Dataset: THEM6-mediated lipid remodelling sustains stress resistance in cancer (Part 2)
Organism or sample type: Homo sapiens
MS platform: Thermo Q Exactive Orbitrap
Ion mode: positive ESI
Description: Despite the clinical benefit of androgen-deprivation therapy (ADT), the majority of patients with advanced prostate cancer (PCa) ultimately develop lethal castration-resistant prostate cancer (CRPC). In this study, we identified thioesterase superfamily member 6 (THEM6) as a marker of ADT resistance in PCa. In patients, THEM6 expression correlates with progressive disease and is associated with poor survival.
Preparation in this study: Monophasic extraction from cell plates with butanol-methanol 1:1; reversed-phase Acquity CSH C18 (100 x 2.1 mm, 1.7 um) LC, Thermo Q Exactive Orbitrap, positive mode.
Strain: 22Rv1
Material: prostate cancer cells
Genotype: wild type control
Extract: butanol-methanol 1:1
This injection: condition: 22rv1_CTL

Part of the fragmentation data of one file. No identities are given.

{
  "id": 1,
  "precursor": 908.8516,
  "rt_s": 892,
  "x": [63.948, 74.097, 138.004, 311.061, 359.878, 361.163, 466.926, 605.540, 606.551, 607.552, 608.560, 609.560],
  "i": [11, 100, 14, 15, 15, 17, 17, 25, 22, 62, 24, 19]
}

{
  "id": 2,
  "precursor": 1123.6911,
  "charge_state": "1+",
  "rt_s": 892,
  "x": [130.876, 142.947, 164.930, 196.057, 197.779, 244.896, 262.907, 389.817, 528.086, 680.769, 883.779, 947.774, 1039.461],
  "i": [7, 7, 100, 6, 8, 16, 77, 7, 7, 8, 16, 8, 9]
}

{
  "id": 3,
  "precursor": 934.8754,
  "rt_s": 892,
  "x": [69.076, 74.097, 178.999, 336.994, 472.394],
  "i": [5, 100, 6, 5, 5]
}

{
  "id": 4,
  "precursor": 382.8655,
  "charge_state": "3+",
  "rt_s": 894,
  "x": [142.948, 164.930, 244.896, 262.907, 266.878, 284.889, 346.844, 364.856, 382.866],
  "i": [9, 64, 6, 18, 46, 100, 4, 5, 3]
}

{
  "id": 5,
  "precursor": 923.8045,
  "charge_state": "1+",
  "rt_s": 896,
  "x": [88.112, 189.141, 281.963, 292.693, 905.581, 923.810],
  "i": [10, 5, 6, 6, 7, 100]
}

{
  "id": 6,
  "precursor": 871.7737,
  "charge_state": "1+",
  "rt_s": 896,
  "x": [87.085, 133.016, 141.041, 221.038, 347.353, 601.519, 790.604, 871.774],
  "i": [5, 5, 5, 7, 6, 7, 7, 100]
}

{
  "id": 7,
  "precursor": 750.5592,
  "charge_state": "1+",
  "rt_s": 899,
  "x": [75.087, 87.981, 88.112, 149.019, 160.808, 199.847, 437.276, 599.659],
  "i": [2, 2, 100, 2, 2, 2, 3, 3]
}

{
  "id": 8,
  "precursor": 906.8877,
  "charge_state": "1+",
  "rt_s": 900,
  "x": [88.112, 192.835, 227.083, 408.169, 436.463, 501.922, 550.674, 579.530, 605.546, 808.723],
  "i": [100, 2, 2, 3, 2, 3, 2, 3, 4, 3]
}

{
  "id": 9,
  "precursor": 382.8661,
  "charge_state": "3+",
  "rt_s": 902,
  "x": [142.948, 164.930, 244.897, 262.907, 266.878, 284.889, 346.844, 364.855, 382.866],
  "i": [7, 65, 7, 19, 43, 100, 3, 6, 3]
}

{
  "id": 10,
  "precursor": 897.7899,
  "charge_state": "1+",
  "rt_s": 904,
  "x": [220.932, 276.272, 302.671, 329.346, 695.630, 772.457, 897.794],
  "i": [12, 11, 14, 10, 12, 13, 100]
}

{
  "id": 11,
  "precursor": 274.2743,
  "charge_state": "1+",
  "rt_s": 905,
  "x": [256.266, 274.274],
  "i": [1, 100]
}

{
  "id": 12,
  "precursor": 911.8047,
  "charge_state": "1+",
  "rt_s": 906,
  "x": [135.899, 215.830, 365.772, 433.423, 911.805],
  "i": [4, 4, 4, 5, 100]
}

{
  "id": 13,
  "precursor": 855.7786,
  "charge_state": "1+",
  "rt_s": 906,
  "x": [174.848, 240.957, 367.275, 531.342, 545.466, 855.777],
  "i": [5, 5, 6, 6, 6, 100]
}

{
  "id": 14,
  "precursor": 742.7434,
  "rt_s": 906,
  "x": [59.049, 68.074, 83.042, 140.855, 151.185, 185.806, 348.126, 404.849, 408.820, 448.808, 510.767, 528.778, 546.791, 695.273],
  "i": [10, 5, 6, 6, 6, 6, 6, 8, 10, 7, 53, 100, 72, 8]
}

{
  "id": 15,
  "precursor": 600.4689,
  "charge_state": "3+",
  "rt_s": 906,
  "x": [133.086, 177.112, 212.917, 221.138, 283.176, 284.889, 327.197, 386.837, 392.479, 404.848, 415.254, 502.826, 600.468, 1736.243],
  "i": [18, 16, 3, 4, 3, 5, 2, 29, 3, 100, 50, 3, 14, 4]
}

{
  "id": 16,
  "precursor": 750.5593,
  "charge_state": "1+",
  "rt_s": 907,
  "x": [71.791, 88.112, 91.366, 112.191, 167.237, 179.422, 335.600],
  "i": [3, 100, 9, 3, 2, 2, 3]
}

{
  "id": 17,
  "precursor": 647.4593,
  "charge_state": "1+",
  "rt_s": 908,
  "x": [63.993, 79.940, 93.998, 213.996, 441.296, 441.862, 647.459],
  "i": [2, 4, 3, 3, 4, 3, 100]
}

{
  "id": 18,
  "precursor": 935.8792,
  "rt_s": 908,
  "x": [82.074, 118.906, 194.957, 276.283, 298.055, 580.530, 599.759, 634.584, 635.588, 781.532, 806.171],
  "i": [51, 58, 53, 57, 63, 65, 59, 89, 100, 62, 64]
}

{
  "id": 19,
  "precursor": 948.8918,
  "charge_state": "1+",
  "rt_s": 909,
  "x": [88.112, 171.800, 191.805, 238.036, 446.180, 645.184, 728.565, 844.064, 941.424],
  "i": [100, 62, 70, 60, 75, 66, 66, 85, 71]
}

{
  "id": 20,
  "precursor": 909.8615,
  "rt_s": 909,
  "x": [90.860, 225.885, 342.808, 605.552, 606.552, 607.552, 608.561, 609.568, 635.589, 636.589],
  "i": [22, 29, 29, 29, 35, 100, 94, 52, 42, 45]
}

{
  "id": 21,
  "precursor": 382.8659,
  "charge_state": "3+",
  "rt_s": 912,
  "x": [142.948, 164.930, 244.896, 262.907, 266.878, 284.889, 346.845, 364.856, 382.866],
  "i": [8, 67, 6, 17, 42, 100, 4, 6, 3]
}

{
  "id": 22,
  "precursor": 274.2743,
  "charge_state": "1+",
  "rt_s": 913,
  "x": [57.070, 274.274],
  "i": [1, 100]
}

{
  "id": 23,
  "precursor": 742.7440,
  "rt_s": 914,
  "x": [89.078, 171.852, 175.789, 244.125, 280.159, 309.201, 510.769, 528.779, 546.788],
  "i": [5, 5, 6, 5, 5, 5, 43, 100, 66]
}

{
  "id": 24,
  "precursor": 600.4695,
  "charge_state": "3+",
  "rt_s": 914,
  "x": [133.086, 177.112, 284.890, 382.866, 386.838, 404.848, 415.254, 502.826, 577.156, 600.470, 736.707, 988.185, 1316.178, 1416.160],
  "i": [25, 10, 5, 3, 28, 100, 53, 3, 3, 6, 3, 3, 4, 4]
}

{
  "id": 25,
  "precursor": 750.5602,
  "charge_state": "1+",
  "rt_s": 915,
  "x": [88.112, 406.461, 454.884],
  "i": [100, 2, 2]
}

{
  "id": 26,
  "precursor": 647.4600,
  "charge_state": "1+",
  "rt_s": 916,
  "x": [93.035, 97.884, 302.052, 573.163, 647.458],
  "i": [3, 3, 3, 4, 100]
}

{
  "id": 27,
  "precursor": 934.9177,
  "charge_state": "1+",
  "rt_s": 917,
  "x": [68.152, 88.112, 91.367, 208.182, 262.127],
  "i": [2, 100, 18, 3, 4]
}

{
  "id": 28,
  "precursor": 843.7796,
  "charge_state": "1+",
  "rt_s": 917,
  "x": [72.969, 82.942, 131.954, 167.935, 233.017, 436.746, 449.079, 511.187, 552.691, 629.798, 843.777],
  "i": [4, 4, 5, 4, 6, 6, 6, 6, 5, 5, 100]
}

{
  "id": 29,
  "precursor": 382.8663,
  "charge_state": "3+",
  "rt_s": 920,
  "x": [142.948, 164.930, 244.896, 262.907, 266.878, 284.889, 346.845, 364.855, 382.867],
  "i": [9, 64, 6, 17, 45, 100, 4, 6, 3]
}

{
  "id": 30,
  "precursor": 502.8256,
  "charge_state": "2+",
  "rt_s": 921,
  "x": [88.112, 164.930, 262.907, 266.879, 284.889, 306.871, 368.827, 382.865, 386.837, 404.848],
  "i": [17, 27, 3, 21, 68, 12, 29, 2, 100, 80]
}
